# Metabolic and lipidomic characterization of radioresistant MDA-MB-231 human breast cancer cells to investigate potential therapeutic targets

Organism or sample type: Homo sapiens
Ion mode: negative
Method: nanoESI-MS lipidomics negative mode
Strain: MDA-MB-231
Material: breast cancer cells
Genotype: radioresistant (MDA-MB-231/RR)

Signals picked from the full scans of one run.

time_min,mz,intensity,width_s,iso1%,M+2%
0.24,885.6,1.2e4,9,-,-
0.24,578.0,7.8e3,9,-,-
0.25,594.2,1.3e4,4,-,-
0.25,535.0,9.0e3,6,-,-
0.25,807.8,7.9e3,2,-,-
0.25,609.1,7.7e3,6,-,-
0.25,563.1,1.8e4,4,-,-
0.26,565.0,1.4e4,15,-,-
0.26,562.5,1.2e4,3,-,-
0.26,586.0,9.3e3,16,-,-
0.26,785.8,1.3e4,4,-,-
0.26,718.6,7.6e3,3,-,-
0.26,612.2,9.9e3,15,48,-
0.26,885.7,9.2e3,2,-,-
0.26,747.5,8.7e3,3,-,-
0.26,616.0,7.8e3,8,-,-
0.26,587.0,1.1e4,14,-,-
0.27,566.1,8.8e3,10,-,-
0.27,595.1,7.6e3,9,-,-
0.28,537.1,1.3e4,4,37,-
0.28,594.1,1.2e4,4,-,-
0.28,596.2,8.8e3,6,-,-
0.28,578.1,7.8e3,2,-,-
0.28,565.3,1.3e4,4,-,-
0.28,561.1,7.6e3,12,-,-
0.28,747.6,9.3e3,4,-,-
0.29,584.9,1.6e4,8,-,-
0.29,563.4,1.4e4,4,-,-
0.29,562.1,1.1e4,5,-,-
0.29,563.0,1.8e4,6,-,-
0.29,718.6,8.0e3,2,-,-
0.29,788.4,1.2e4,4,-,-
0.29,786.0,1.6e4,15,62,-
0.29,760.3,9.9e3,11,-,-
0.30,562.0,8.7e3,4,-,-
0.30,582.6,8.8e3,18,-,-
0.30,594.4,1.2e4,1,-,-
0.31,759.9,8.2e3,7,-,-
0.31,584.8,1.5e4,6,-,-
0.31,564.2,1.4e4,10,-,-
0.31,785.5,1.1e4,1,-,-
0.31,788.5,1.4e4,5,-,-
0.32,566.0,1.0e4,8,-,-
0.32,586.3,9.1e3,7,-,-
0.32,562.1,9.7e3,11,-,-
0.32,564.5,7.8e3,1,-,-
0.32,565.2,1.3e4,2,-,-
0.32,785.5,1.2e4,2,-,-
0.33,718.6,9.1e3,3,-,-
0.33,760.3,9.9e3,16,-,-
0.33,536.4,8.0e3,3,-,-
0.34,759.8,9.0e3,6,-,-
0.34,583.8,8.1e3,10,-,-
0.34,594.1,1.2e4,7,-,-
0.34,534.9,9.9e3,2,-,-
0.34,563.0,1.8e4,8,-,-
0.34,788.1,1.4e4,5,-,-
0.35,787.7,8.0e3,2,-,-
0.35,610.1,7.6e3,3,-,-
0.35,747.6,7.6e3,4,76,-
0.35,587.0,9.4e3,4,-,-
0.35,563.3,1.4e4,4,-,-
0.35,785.9,1.3e4,1,-,-
0.36,565.0,1.4e4,8,-,-
0.36,786.8,1.2e4,9,-,-
0.36,747.5,8.6e3,1,-,-
0.36,536.6,8.3e3,2,-,-
0.36,535.1,8.2e3,9,-,-
0.36,596.2,9.8e3,8,-,-
0.36,584.3,1.1e4,4,-,-
0.37,885.6,1.2e4,7,-,-
0.37,807.7,1.0e4,7,-,-
0.37,718.6,7.6e3,4,-,-
0.38,786.5,1.2e4,2,-,-
0.38,578.1,8.8e3,9,-,-
0.38,612.1,7.8e3,7,-,-
0.39,594.2,1.4e4,6,47,-
0.39,559.0,7.8e3,3,-,-
0.39,786.0,1.6e4,6,-,-
0.39,788.9,9.4e3,2,-,-
0.39,807.8,9.3e3,15,-,-
0.39,586.7,8.0e3,2,-,-
0.39,564.1,1.2e4,5,-,-
0.39,562.0,8.1e3,2,-,-
0.39,562.5,8.8e3,1,-,-
0.40,584.1,1.0e4,5,-,-
0.40,610.2,8.6e3,12,-,-
0.40,885.6,1.2e4,4,-,-
0.40,563.0,1.6e4,8,-,-
0.40,747.6,9.4e3,6,-,-
0.41,535.5,8.2e3,4,-,-
0.41,564.5,1.2e4,4,-,-
0.41,535.1,9.0e3,5,-,-
0.42,786.5,1.3e4,1,-,-
0.42,584.9,1.6e4,19,-,-
0.42,788.2,1.4e4,9,55,-
0.42,586.4,9.4e3,23,-,-
0.42,718.6,7.7e3,4,66,-
0.42,536.7,9.5e3,2,-,-
0.43,566.1,1.0e4,12,-,-
